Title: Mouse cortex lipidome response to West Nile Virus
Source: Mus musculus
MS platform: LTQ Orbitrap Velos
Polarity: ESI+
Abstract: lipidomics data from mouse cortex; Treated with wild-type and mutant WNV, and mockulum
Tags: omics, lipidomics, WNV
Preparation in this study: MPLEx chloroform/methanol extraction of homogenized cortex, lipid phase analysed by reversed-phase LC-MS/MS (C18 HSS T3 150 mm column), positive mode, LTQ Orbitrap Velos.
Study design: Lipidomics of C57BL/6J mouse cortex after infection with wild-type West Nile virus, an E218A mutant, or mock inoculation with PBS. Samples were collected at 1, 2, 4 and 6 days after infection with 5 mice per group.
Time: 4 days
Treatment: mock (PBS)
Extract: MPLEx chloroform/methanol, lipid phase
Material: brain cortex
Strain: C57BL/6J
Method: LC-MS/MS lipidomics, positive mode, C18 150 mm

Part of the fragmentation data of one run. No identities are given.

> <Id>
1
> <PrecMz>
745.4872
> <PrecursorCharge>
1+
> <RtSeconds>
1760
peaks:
• 700.3893: 100
• 644.2977: 77
• 191.0399: 54
• 554.2556: 31
• 532.1340: 23
• 588.2650: 22
• 410.1119: 21
• 555.2437: 20
• 508.3211: 10
• 647.5205: 4
• 325.1385: 4
• 646.6001: 2

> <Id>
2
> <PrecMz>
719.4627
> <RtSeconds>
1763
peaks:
• 191.1426: 100
• 192.1458: 75
• 719.4584: 44
• 135.0800: 15
• 193.1491: 14
• 136.0833: 7
• 463.2195: 6
• 621.4850: 6
• 149.0957: 5
• 437.1979: 3
• 163.1468: 3
• 184.0728: 2
• 150.0987: 2

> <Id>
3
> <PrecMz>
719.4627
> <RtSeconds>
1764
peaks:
• 702.3607: 100
• 621.5870: 72
• 646.4293: 21
• 437.2194: 14
• 463.2448: 14
• 645.5360: 13
• 534.3315: 9
• 675.2249: 9
• 533.5662: 8
• 502.1856: 6
• 630.4767: 5
• 590.5099: 5
• 683.7922: 5
• 530.5028: 5
• 573.4458: 5
• 458.5057: 4
• 464.2435: 4
• 664.5510: 4
• 435.7763: 4
• 686.5056: 4
• 380.1389: 4
• 192.1972: 4

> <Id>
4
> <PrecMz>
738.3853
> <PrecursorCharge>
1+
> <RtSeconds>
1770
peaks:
• 738.3892: 100
• 548.2238: 43
• 695.4136: 6
• 694.5137: 4
• 719.4784: 4
• 653.2627: 4
• 720.5403: 3
• 729.0336: 2
• 692.7634: 1
• 726.1530: 1
• 638.5370: 1
• 639.9732: 1
• 706.7905: 1
• 696.6693: 1
• 682.3800: 1
• 550.0508: 1
• 703.7550: 1
• 617.6967: 1
• 690.4756: 1

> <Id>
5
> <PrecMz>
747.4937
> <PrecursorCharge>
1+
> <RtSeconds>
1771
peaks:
• 747.4871: 100
• 191.1423: 40
• 649.5151: 31
• 463.2181: 28
• 192.1458: 25
• 184.0729: 22
• 465.2348: 13
• 142.9477: 9
• 124.9373: 9
• 627.5357: 8
• 135.0799: 7
• 193.1486: 6
• 341.3046: 6
• 464.2235: 5
• 120.9658: 5
• 128.9532: 4
• 149.0955: 3
• 473.1810: 3
• 309.7117: 3
• 710.1713: 3
• 626.4532: 2
• 292.2834: 2

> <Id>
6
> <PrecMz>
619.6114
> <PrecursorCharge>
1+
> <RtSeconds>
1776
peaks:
• 601.5140: 100
• 310.2794: 36
• 574.4851: 26
• 184.0185: 20
• 503.4995: 18
• 583.4954: 17
• 443.9120: 17
• 515.1249: 14
• 391.3144: 14
• 324.3420: 13
• 531.3651: 13
• 559.3390: 12
• 529.4754: 11
• 429.3557: 11
• 151.1392: 11
• 225.2074: 9
• 584.3169: 9
• 307.2991: 9
• 403.8276: 8
• 223.2842: 8
• 561.0894: 8
• 557.2675: 8

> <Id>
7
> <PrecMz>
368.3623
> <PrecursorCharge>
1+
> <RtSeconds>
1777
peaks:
• 350.3215: 100
• 336.3732: 35
• 351.2979: 26
• 284.1805: 14
• 308.2171: 10
• 323.2513: 9
• 309.2762: 8
• 327.0809: 6
• 326.3510: 6
• 287.2566: 6
• 282.9442: 6
• 332.2824: 5
• 310.0696: 5
• 324.0991: 5
• 333.3530: 5
• 295.2713: 5
• 197.0505: 4
• 266.3077: 4
• 270.2412: 4
• 176.1199: 4
• 165.1719: 4
• 289.1461: 4

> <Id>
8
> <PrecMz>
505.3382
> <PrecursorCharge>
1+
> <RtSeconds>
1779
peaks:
• 487.3916: 100
• 488.2797: 59
• 460.4604: 33
• 423.2420: 15
• 421.5034: 8
• 431.3248: 7
• 469.4278: 6
• 198.1504: 6
• 370.2744: 6
• 401.0358: 5
• 442.2670: 5
• 444.1951: 5
• 462.3870: 5
• 496.9563: 5
• 277.1674: 5
• 403.2539: 5
• 407.3041: 5
• 445.5234: 4
• 447.3658: 4
• 141.1880: 4
• 203.1117: 4
• 429.3976: 4

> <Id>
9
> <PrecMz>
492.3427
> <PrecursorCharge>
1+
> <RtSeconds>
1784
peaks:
• 447.2002: 100
• 474.4124: 72
• 492.3404: 35
• 475.4152: 31
• 429.3697: 15
• 432.4498: 14
• 141.1198: 13
• 211.2155: 11
• 332.1604: 9
• 407.0528: 9
• 349.1891: 8
• 460.3777: 8
• 384.0338: 7
• 311.2178: 7
• 456.4158: 7
• 404.4160: 7
• 225.1158: 6
• 409.3719: 6
• 457.4307: 6
• 389.6770: 5
• 183.9336: 5
• 372.1864: 5

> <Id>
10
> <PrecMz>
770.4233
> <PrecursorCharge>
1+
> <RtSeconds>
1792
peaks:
• 727.4297: 100
• 548.3639: 18
• 629.4509: 18
• 223.0157: 12
• 647.4459: 11
• 770.4180: 10
• 753.4297: 7
• 206.0090: 4
• 341.2889: 4

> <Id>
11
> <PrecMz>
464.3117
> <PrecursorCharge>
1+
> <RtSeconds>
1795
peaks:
• 447.2820: 100
• 446.2859: 16
• 419.4013: 8
• 171.0482: 3
• 448.0879: 2

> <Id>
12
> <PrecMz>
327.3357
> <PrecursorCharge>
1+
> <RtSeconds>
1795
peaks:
• 98.9840: 100
• 233.0350: 21
• 174.9910: 20
• 164.9193: 14
• 215.0696: 11
• 153.0692: 10
• 251.0461: 9
• 95.0853: 8
• 266.9872: 7
• 128.9532: 7
• 133.0852: 6
• 105.0334: 5
• 229.0986: 4
• 281.2594: 4
• 164.1031: 3
• 116.1189: 3
• 125.8516: 3
• 91.9483: 3

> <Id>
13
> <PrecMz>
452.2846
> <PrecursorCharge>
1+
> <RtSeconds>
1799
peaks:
• 128.9526: 100
• 298.3084: 65
• 109.1010: 59
• 133.0864: 49
• 240.8031: 47
• 111.1158: 47
• 137.1474: 47
• 391.3129: 47
• 433.5036: 45
• 126.8920: 44
• 239.9519: 43
• 391.0744: 43
• 373.7228: 42
• 221.2111: 39
• 275.1633: 38

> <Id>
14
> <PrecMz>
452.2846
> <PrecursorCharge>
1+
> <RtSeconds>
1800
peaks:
• 407.2717: 100
• 434.4644: 67
• 436.3867: 26
• 435.4934: 25
• 392.1342: 18
• 433.6585: 17
• 406.3435: 13
• 303.3307: 13
• 367.1844: 12
• 352.3192: 11
• 314.3569: 10
• 409.0072: 9
• 410.2838: 8
• 394.7328: 8
• 408.0348: 7
• 308.0442: 7
• 396.1773: 7
• 384.0722: 7
• 403.4859: 7
• 191.0932: 7
• 344.0442: 6
• 336.0783: 5

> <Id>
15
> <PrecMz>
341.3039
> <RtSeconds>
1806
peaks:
• 285.2287: 100
• 267.2302: 66
• 97.0355: 26
• 109.0516: 22
• 123.0774: 22
• 95.0738: 21
• 111.0754: 21
• 249.2274: 18
• 137.1005: 13
• 151.0960: 10
• 83.0852: 8
• 125.0683: 5
• 85.0870: 5
• 167.1766: 4
• 179.1358: 4
• 165.1675: 3
• 193.1238: 3
• 201.1568: 3
• 265.2654: 2

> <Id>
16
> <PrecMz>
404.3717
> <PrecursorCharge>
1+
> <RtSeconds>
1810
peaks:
• 330.2454: 100
• 137.0182: 26
• 329.2421: 16
• 387.2652: 14
• 404.3754: 8
• 321.2188: 8
• 138.0216: 5
• 128.9533: 4
• 207.0762: 4
• 208.0698: 4
• 206.0724: 4
• 320.2144: 3
• 369.3130: 2
• 388.2525: 2
• 170.0951: 2
• 234.9165: 2

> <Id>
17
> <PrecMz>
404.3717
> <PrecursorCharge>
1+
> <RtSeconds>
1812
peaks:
• 330.2090: 100
• 387.2733: 38
• 136.9910: 16
• 329.2923: 14
• 386.2831: 13
• 359.1750: 6
• 369.2832: 6
• 321.3630: 5
• 341.1912: 4
• 344.0728: 4
• 207.1306: 3
• 320.0990: 3
• 319.1878: 3
• 307.1669: 3
• 206.0920: 2
• 138.0304: 2
• 388.2448: 2
• 331.3026: 2

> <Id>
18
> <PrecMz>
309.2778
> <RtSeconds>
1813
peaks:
• 293.2255: 100
• 275.2825: 51
• 134.9872: 10
• 123.1385: 9
• 111.1450: 7
• 97.0395: 7
• 237.2513: 6
• 240.1388: 6
• 193.0645: 6
• 137.1198: 6
• 149.0966: 6
• 139.0454: 5
• 132.9009: 5
• 109.1242: 5
• 217.2142: 4
• 212.1801: 4
• 142.0948: 4
• 163.1252: 3
• 167.0616: 3
• 128.0563: 3
• 198.1019: 3
• 254.2293: 3

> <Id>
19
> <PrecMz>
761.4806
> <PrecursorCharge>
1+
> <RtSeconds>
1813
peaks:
• 184.0730: 100
• 219.1740: 22
• 185.0767: 12

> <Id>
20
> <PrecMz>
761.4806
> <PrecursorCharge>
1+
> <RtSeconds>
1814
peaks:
• 219.0918: 100
• 744.5143: 20
• 688.4191: 12
• 183.9908: 11
• 687.7297: 10
• 632.2477: 8
• 743.7091: 8
• 576.2661: 6
• 203.0469: 6
• 742.5420: 2

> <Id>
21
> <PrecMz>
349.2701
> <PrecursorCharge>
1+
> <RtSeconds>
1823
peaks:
• 331.3337: 100
• 137.1565: 32
• 123.1037: 31
• 289.1052: 26
• 187.1644: 19
• 307.3589: 15
• 321.1066: 12
• 235.0060: 11
• 191.2158: 11
• 161.1403: 9
• 183.1298: 8
• 304.7571: 8

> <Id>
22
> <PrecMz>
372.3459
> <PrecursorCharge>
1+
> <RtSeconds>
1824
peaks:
• 356.1343: 100
• 327.1067: 74
• 260.1961: 49
• 354.3889: 42
• 355.3120: 39
• 311.2353: 29
• 309.1781: 21
• 259.3102: 15
• 329.9706: 13
• 287.0470: 12
• 242.1577: 12
• 128.9872: 12
• 147.0847: 11
• 357.1529: 9
• 312.0518: 9
• 283.3118: 9
• 241.2090: 8
• 314.1644: 7
• 195.0358: 6
• 108.0844: 6
• 133.0370: 6
• 134.0023: 6

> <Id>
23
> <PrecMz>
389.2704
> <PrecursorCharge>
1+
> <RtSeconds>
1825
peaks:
• 373.2348: 100
• 307.1716: 36
• 306.1884: 14
• 206.0334: 13
• 207.0013: 12
• 389.2665: 12
• 372.2645: 12
• 170.0331: 6
• 171.1076: 5
• 251.2542: 2

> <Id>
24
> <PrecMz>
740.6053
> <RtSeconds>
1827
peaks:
• 599.4766: 100
• 728.7979: 84
• 474.1267: 58
• 642.4126: 53
• 723.4355: 50
• 722.7452: 41
• 655.1173: 41
• 437.3654: 39
• 416.0620: 39
• 233.1550: 38
• 695.4524: 38
• 341.3811: 35
• 715.2211: 33
• 682.4349: 31
• 453.7984: 29
• 418.8235: 28
• 175.1402: 26
• 731.7262: 26
• 677.4833: 22
• 184.1021: 22
• 357.8412: 21
• 656.6641: 21

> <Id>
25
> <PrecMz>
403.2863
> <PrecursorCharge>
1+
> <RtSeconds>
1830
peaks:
• 386.2365: 100
• 320.1946: 46
• 206.0065: 24
• 329.2296: 13
• 170.0293: 10
• 264.2126: 4
• 200.1918: 3
• 198.1494: 3
• 136.9585: 2

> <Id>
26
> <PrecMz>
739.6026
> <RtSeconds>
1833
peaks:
• 721.4238: 100
• 681.4653: 71
• 554.1790: 59
• 722.4258: 52
• 641.6123: 51
• 654.1327: 42
• 694.5319: 38
• 598.5615: 32
• 669.6094: 31
• 665.4097: 30
• 730.5200: 29
• 521.3474: 28
• 716.9490: 28
• 679.3894: 28
• 648.3302: 26
• 415.7435: 26
• 328.0975: 24
• 416.3548: 23
• 619.4948: 21
• 399.2126: 19
• 302.0740: 18
• 457.2874: 18

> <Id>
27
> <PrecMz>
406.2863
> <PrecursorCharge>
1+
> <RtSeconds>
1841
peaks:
• 388.2532: 100
• 389.2343: 76
• 322.1884: 40
• 323.1664: 28
• 207.9991: 27
• 170.0545: 11
• 208.9836: 10
• 171.0678: 4
• 264.2551: 3
• 200.1866: 3
• 198.1371: 3
• 321.1846: 3
• 207.0148: 2

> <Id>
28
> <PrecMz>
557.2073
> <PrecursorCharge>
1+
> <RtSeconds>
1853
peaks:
• 540.1122: 100
• 183.0906: 12
• 339.9603: 11
• 540.7341: 3
• 538.7949: 3

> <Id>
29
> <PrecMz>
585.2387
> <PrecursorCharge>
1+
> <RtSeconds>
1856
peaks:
• 576.6266: 100
• 567.4448: 94
• 521.4748: 90
• 568.4648: 73
• 522.5053: 64
• 539.6185: 29
• 540.3662: 28
• 566.4343: 22
• 380.2421: 14
• 527.3528: 13
• 525.0530: 13
• 382.8833: 12
• 451.9604: 11
• 508.3800: 10
• 502.4254: 10
• 195.0706: 9
• 571.9095: 9
• 487.4763: 9
• 500.0746: 9
• 171.1319: 8
• 394.0090: 8
• 371.1690: 8

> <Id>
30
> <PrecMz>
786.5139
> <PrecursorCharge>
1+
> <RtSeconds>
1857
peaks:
• 743.3364: 100
• 768.5751: 29
• 562.2933: 26
• 184.0396: 24
• 601.7438: 16
• 433.1367: 16
• 727.5435: 15
• 699.2112: 12
• 579.4784: 10
• 663.4093: 10
• 726.5603: 9
• 281.0872: 9
• 557.4382: 9
• 769.4886: 9
• 321.0055: 8
• 516.4443: 8
• 731.3594: 8
• 660.2206: 7
• 647.5483: 7
• 761.0815: 7
• 528.6737: 6
• 410.2633: 6

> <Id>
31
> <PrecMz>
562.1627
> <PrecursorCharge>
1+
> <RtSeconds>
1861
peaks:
• 361.2838: 100
• 505.2188: 28
• 362.2870: 21
• 562.1630: 19
• 334.2345: 12
• 506.2236: 8
• 128.9538: 6
• 379.2942: 5
• 397.7448: 5
• 504.2110: 5
• 194.1138: 5
• 167.0064: 4
• 350.7784: 4
• 288.2489: 4
• 221.1815: 3
• 102.8727: 3
• 274.2963: 3
• 360.2216: 3

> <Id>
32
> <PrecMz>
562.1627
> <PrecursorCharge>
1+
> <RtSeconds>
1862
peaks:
• 361.2475: 100
• 505.2921: 60
• 544.4318: 44
• 362.2810: 36
• 543.5230: 35
• 504.2597: 21
• 517.3826: 18
• 477.1628: 17
• 503.4814: 16
• 545.5229: 14
• 502.1783: 11
• 506.2707: 10
• 334.2600: 9
• 432.2135: 8
• 499.3442: 7
• 526.4113: 6
• 270.2070: 5
• 516.3414: 5
• 460.4589: 5
• 462.4172: 5
• 194.2137: 4
• 363.1997: 4

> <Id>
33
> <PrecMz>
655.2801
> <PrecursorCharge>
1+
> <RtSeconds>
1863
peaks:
• 638.3347: 100
• 599.2619: 96
• 637.5148: 51
• 570.0654: 44
• 591.6150: 38
• 597.0536: 24
• 551.3547: 20
• 297.1322: 17
• 371.3898: 17
• 518.3607: 17
• 585.5287: 17
• 535.6490: 16
• 473.0762: 16
• 389.1262: 16
• 548.8876: 15
• 543.1998: 15
• 609.8307: 15
• 493.3384: 14
• 283.2156: 14
• 636.6415: 14
• 515.8917: 13
• 461.3013: 12

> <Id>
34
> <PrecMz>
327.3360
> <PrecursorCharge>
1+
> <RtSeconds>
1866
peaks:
• 250.9637: 100
• 309.2159: 24
• 281.2845: 21
• 174.9580: 14
• 267.1815: 13
• 282.2392: 9
• 253.2097: 7
• 285.2078: 6
• 245.1145: 5
• 165.1316: 5
• 225.1820: 4
• 310.1609: 4
• 149.1202: 4
• 255.2214: 3
• 239.1400: 3
• 197.1529: 3
• 127.1326: 3
• 173.0878: 3
• 123.1172: 3
• 292.2451: 3
• 153.0826: 3
• 242.0714: 3

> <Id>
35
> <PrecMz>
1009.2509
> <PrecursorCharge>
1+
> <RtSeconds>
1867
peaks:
• 924.5328: 100
• 990.9276: 53
• 950.4238: 47
• 888.6394: 45
• 964.4930: 35
• 698.3335: 34
• 654.3160: 30
• 922.6318: 27
• 951.3040: 26
• 923.6198: 24
• 946.6384: 23
• 927.6941: 20
• 991.7529: 19
• 902.7510: 19
• 813.0309: 17
• 803.5006: 15
• 981.6838: 14
• 856.7206: 14
• 699.1626: 14
• 986.6445: 13
• 920.9580: 12
• 945.4871: 11

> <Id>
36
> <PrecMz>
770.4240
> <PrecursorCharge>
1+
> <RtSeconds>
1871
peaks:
• 727.4181: 100
• 548.3427: 20
• 629.4261: 17
• 647.4346: 12
• 223.0365: 10
• 753.5270: 6
• 205.9692: 4
• 341.2853: 3

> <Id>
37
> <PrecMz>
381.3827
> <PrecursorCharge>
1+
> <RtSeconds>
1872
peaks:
• 363.3617: 100
• 309.2615: 51
• 291.3287: 20
• 321.2340: 19
• 345.3093: 12
• 269.2825: 10
• 307.1925: 10
• 327.3442: 9
• 335.2975: 9
• 137.1110: 9
• 353.2337: 9
• 337.2123: 6
• 223.1658: 6
• 284.8997: 6
• 234.2543: 5
• 260.2308: 4
• 233.2317: 4
• 324.2040: 3
• 273.2249: 3
• 225.1662: 3
• 167.1786: 3
• 281.2088: 3

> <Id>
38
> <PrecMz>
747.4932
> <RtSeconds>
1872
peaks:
• 747.4883: 100
• 184.0727: 67
• 219.1736: 56
• 220.1769: 49
• 649.5141: 43
• 463.2187: 14
• 221.1802: 13
• 627.5337: 12
• 465.2332: 5
• 163.1114: 5
• 341.3028: 4
• 464.2173: 4
• 120.9660: 4
• 128.9537: 2
• 245.1942: 2
• 241.0139: 2
• 370.4558: 2
• 372.8775: 2
• 637.0980: 2
• 464.1678: 2
• 616.2438: 2
• 542.4625: 2

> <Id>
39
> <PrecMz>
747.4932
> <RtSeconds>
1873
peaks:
• 747.4828: 100
• 649.6005: 84
• 729.4735: 7
• 730.3770: 6
• 463.2211: 5
• 728.6249: 5
• 604.5184: 4
• 627.6210: 4
• 220.0762: 4
• 648.4170: 3
• 662.3411: 3
• 465.3636: 3
• 738.3220: 3
• 686.8362: 3
• 651.1315: 2
• 603.5688: 2
• 464.2609: 2
• 689.4496: 2
• 219.1226: 2
• 668.6166: 2
• 714.4552: 2
• 674.5269: 2

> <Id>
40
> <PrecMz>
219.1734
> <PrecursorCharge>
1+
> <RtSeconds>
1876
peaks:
• 163.2112: 100
• 135.1311: 43
• 201.2290: 29
• 157.0416: 27
• 177.2102: 13
• 145.0587: 11
• 131.0549: 11
• 140.9585: 9
• 202.1305: 8
• 137.1350: 8
• 97.0275: 8
• 132.9994: 6
• 139.0707: 5
• 152.1593: 5
• 109.1213: 4

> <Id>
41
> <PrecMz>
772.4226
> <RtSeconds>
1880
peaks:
• 729.3832: 100
• 755.5864: 51
• 631.4015: 16
• 548.4187: 14
• 649.4272: 9
• 225.0820: 9
• 674.4680: 5
• 341.3630: 4
• 728.3540: 4
• 208.0190: 3
• 550.4214: 2
• 223.0977: 2

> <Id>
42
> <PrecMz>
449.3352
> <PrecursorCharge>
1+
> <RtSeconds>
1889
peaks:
• 431.3430: 100
• 432.3799: 17
• 404.2883: 6
• 389.2437: 6
• 405.2255: 5
• 393.2248: 4
• 391.2948: 4
• 243.0547: 4
• 375.7355: 3
• 363.8378: 3
• 151.1912: 3
• 377.4104: 3
• 235.1804: 2
• 198.0921: 2
• 224.1028: 2

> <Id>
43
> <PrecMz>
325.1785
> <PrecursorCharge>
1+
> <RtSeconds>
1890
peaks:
• 307.2211: 100
• 308.2737: 96
• 290.3315: 41
• 289.3040: 40
• 269.0979: 23
• 191.1803: 18
• 254.1997: 13
• 253.1833: 12
• 184.1240: 12
• 199.1838: 11
• 265.0958: 11
• 137.1383: 8
• 213.1733: 8
• 255.2106: 8
• 281.1187: 7
• 181.1992: 7
• 212.0797: 7
• 297.2980: 6
• 241.1545: 6
• 240.1951: 6
• 97.0680: 6
• 279.2954: 5

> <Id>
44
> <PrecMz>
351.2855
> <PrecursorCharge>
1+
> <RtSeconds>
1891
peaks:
• 333.3003: 100
• 334.2411: 68
• 309.2512: 37
• 295.2221: 34
• 279.3298: 26
• 323.6926: 23
• 161.9937: 22
• 191.1533: 22
• 235.0608: 21
• 245.1788: 21
• 307.1756: 21
• 253.1984: 19
• 196.1719: 16
• 159.1367: 9
• 305.1686: 9
• 315.2325: 8
• 189.0883: 7
• 291.8632: 7
• 237.2120: 6
• 234.2713: 6

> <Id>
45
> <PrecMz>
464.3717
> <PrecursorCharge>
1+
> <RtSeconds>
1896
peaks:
• 446.4772: 100
• 447.4561: 71
• 419.3537: 43
• 180.0597: 38
• 164.1296: 13
• 445.4908: 12
• 401.1458: 12
• 422.3442: 11
• 420.3755: 10
• 383.2968: 10
• 335.2431: 9
• 406.1628: 8
• 408.3108: 8
• 404.2776: 7
• 179.1084: 6
• 236.1917: 6
• 448.3909: 6
• 269.9044: 6
• 282.3253: 5
• 223.0763: 5
• 181.2147: 5
• 326.3649: 5

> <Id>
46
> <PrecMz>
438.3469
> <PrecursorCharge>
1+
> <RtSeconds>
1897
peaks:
• 393.2920: 100
• 392.2669: 23
• 420.3056: 10
• 438.3497: 9
• 421.3786: 5
• 394.3273: 2

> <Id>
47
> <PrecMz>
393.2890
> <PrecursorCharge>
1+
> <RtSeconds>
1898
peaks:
• 281.1527: 100
• 149.0304: 53
• 375.3262: 46
• 150.0179: 42
• 280.1388: 34
• 350.2477: 24
• 376.2113: 20
• 151.0477: 20
• 155.0642: 20
• 113.1240: 17
• 337.2048: 13
• 310.3200: 12
• 279.2816: 12
• 114.1101: 11
• 168.0292: 10
• 357.1912: 9
• 167.1225: 9
• 301.0539: 8
• 327.3828: 8
• 321.1368: 7
• 261.2151: 7
• 218.1406: 7

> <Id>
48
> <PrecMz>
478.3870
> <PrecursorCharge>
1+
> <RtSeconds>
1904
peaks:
• 124.9995: 100
• 184.0728: 73
• 295.2751: 7
• 461.4474: 6
• 349.1982: 5
• 324.3515: 5
• 323.3522: 4
• 176.0360: 4
• 419.2552: 4
• 460.3355: 4
• 109.1017: 3
• 322.3482: 3
• 95.0855: 3
• 150.0211: 3
• 98.9848: 3
• 158.0962: 3
• 176.0187: 3
• 271.7604: 2
• 123.1166: 2
• 219.8830: 2

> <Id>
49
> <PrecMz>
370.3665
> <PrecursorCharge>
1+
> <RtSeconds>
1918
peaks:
• 370.3716: 100
• 352.3306: 15
• 335.6544: 6
• 357.1235: 5
• 229.2008: 5
• 327.1335: 5
• 328.1504: 5
• 310.1776: 4
• 180.1913: 4
• 138.1722: 4
• 124.1515: 4
• 353.3875: 3
• 97.1341: 3
• 311.3637: 3
• 312.2387: 3
• 95.0888: 3
• 328.9809: 3
• 295.0720: 2
• 95.9985: 2
• 128.1078: 2
• 113.1291: 2
• 231.1713: 2

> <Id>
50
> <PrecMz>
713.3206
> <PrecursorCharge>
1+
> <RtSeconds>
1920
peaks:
• 657.6317: 100
• 694.7904: 95
• 695.5219: 85
• 373.2108: 65
• 615.5803: 42
• 293.0723: 42
• 614.7355: 39
• 654.1665: 37
• 411.3763: 36
• 669.6047: 35
• 184.0094: 33
• 407.1161: 30
• 558.4954: 29
• 675.7344: 28
• 626.2323: 27
• 426.4465: 27
• 435.6518: 22
• 634.2323: 22
• 594.6753: 21
• 406.1591: 21
• 448.1989: 21
• 589.6550: 19

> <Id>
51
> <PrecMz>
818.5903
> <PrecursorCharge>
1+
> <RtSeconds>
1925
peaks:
• 800.6672: 100
• 775.5092: 50
• 677.5869: 48
• 759.4924: 41
• 782.4944: 37
• 633.6812: 36
• 695.5537: 32
• 731.5586: 20
• 184.0457: 11
• 720.8108: 10
• 678.6417: 10
• 550.3006: 9
• 563.4167: 7
• 769.0465: 6
• 635.5300: 6
• 522.0194: 4
• 644.7378: 4
• 670.5039: 4
• 534.3862: 3
• 602.5718: 3
• 774.2935: 3
• 221.2504: 3

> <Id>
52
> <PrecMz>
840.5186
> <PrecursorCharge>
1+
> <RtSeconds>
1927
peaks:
• 822.5831: 100
• 655.5790: 50
• 699.4869: 29
• 804.5712: 25
• 781.5789: 21
• 740.5156: 17
• 797.6921: 9
• 663.4553: 9
• 821.8514: 7
• 742.7729: 7
• 753.5867: 7
• 779.5356: 6
• 681.5707: 6
• 341.2483: 5
• 207.9538: 5
• 633.7236: 5
• 782.5759: 5
• 823.6003: 5
• 717.5443: 4
• 449.3799: 3
• 184.0612: 3
• 700.4884: 3

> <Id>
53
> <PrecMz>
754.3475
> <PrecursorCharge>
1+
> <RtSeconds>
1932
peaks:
• 711.4918: 100
• 655.7333: 65
• 631.4320: 62
• 735.5757: 29
• 613.4235: 23
• 695.6064: 22
• 448.3427: 20
• 736.4415: 20
• 694.5411: 16
• 363.2054: 15
• 737.3799: 14
• 223.0727: 12
• 532.3291: 12
• 443.1508: 12
• 612.4968: 11
• 461.1035: 10
• 656.6655: 10
• 466.5061: 10
• 633.4716: 8
• 206.0057: 7
• 710.4309: 7
• 470.2149: 5

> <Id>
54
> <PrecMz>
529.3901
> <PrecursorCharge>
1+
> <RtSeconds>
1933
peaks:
• 512.3823: 100
• 446.3309: 27
• 324.3521: 7
• 511.3886: 6
• 390.4513: 6
• 471.1837: 5
• 206.1140: 3
• 326.3244: 2
• 513.3922: 2

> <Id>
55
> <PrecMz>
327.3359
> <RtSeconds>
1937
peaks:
• 250.9618: 100
• 309.3363: 33
• 267.0424: 15
• 281.2939: 11
• 253.1420: 10
• 268.1754: 9
• 183.1803: 5
• 162.9873: 4
• 239.2377: 4
• 285.1955: 4
• 227.1125: 3
• 201.1186: 3
• 225.9897: 3
• 175.0005: 3
• 282.1841: 3
• 284.2943: 2
• 212.7742: 2

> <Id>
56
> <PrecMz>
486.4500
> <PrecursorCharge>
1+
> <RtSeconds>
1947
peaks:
• 441.3422: 100
• 423.3056: 42
• 468.4037: 15
• 469.3754: 12
• 470.4229: 6
• 400.9414: 5
• 409.3962: 3
• 403.3894: 2
• 442.2960: 2
• 451.3913: 2
• 477.4574: 2
• 345.9922: 2

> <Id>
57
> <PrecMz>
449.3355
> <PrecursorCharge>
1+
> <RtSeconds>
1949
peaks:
• 431.3155: 100
• 432.2776: 11
• 391.3923: 7
• 393.2160: 7
• 350.2391: 5
• 235.0977: 5
• 243.0310: 5
• 404.1474: 4
• 403.3984: 4
• 309.3144: 4
• 295.2771: 3
• 389.2695: 3
• 305.2757: 3
• 366.3025: 3
• 362.9800: 2
• 413.3340: 2
• 308.2732: 2
• 348.2470: 2
• 164.9746: 2

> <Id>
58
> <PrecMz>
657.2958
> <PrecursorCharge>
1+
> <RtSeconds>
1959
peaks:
• 128.9529: 100
• 211.2325: 38
• 277.8802: 36
• 369.2654: 33

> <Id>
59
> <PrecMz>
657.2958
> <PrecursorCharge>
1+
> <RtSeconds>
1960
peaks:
• 639.5030: 100
• 572.0532: 71
• 640.4411: 55
• 612.7248: 27
• 537.6340: 26
• 638.5745: 25
• 559.4912: 24
• 330.2078: 23
• 415.1718: 23
• 438.2861: 23
• 561.2554: 22
• 240.2540: 20
• 572.8445: 19
• 555.3024: 19
• 517.4512: 17
• 381.0944: 17
• 530.4458: 16
• 598.2296: 15
• 597.0085: 15
• 512.0016: 14
• 261.1389: 13
• 593.5916: 13

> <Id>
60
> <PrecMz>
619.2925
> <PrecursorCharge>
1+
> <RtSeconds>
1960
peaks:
• 117.0097: 100
• 619.2933: 76
• 361.1553: 27
• 589.2827: 11
• 417.2173: 9
• 305.0927: 9
• 147.0202: 9
• 507.1680: 8
• 563.2313: 5
• 533.2208: 5
• 451.1055: 4
• 165.0305: 3

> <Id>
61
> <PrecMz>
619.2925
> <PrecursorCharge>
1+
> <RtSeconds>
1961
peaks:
• 589.2997: 100
• 563.2590: 64
• 417.2911: 12
• 507.3054: 9
• 533.3957: 6
• 361.1641: 5
• 473.3908: 4
• 563.9688: 2

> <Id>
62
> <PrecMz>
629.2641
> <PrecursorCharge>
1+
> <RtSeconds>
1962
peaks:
• 612.3463: 100
• 594.3438: 45
• 611.1458: 39
• 571.2285: 35
• 569.1841: 21
• 342.3924: 20
• 601.4663: 16
• 531.5396: 16
• 544.0480: 13
• 620.0080: 12
• 566.2991: 12
• 573.2679: 11
• 545.0327: 11
• 587.0933: 10
• 599.4453: 10
• 506.8777: 10
• 343.2681: 8
• 503.2435: 8
• 161.1077: 8
• 267.2551: 8
• 289.3102: 8
• 288.1887: 8

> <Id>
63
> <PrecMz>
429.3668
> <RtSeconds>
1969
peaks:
• 98.9840: 100
• 208.9525: 52
• 412.2755: 17
• 359.0275: 15
• 346.2281: 11
• 206.0726: 9
• 341.0168: 9
• 318.9215: 8
• 233.0827: 4
• 149.0443: 4
• 170.0961: 3
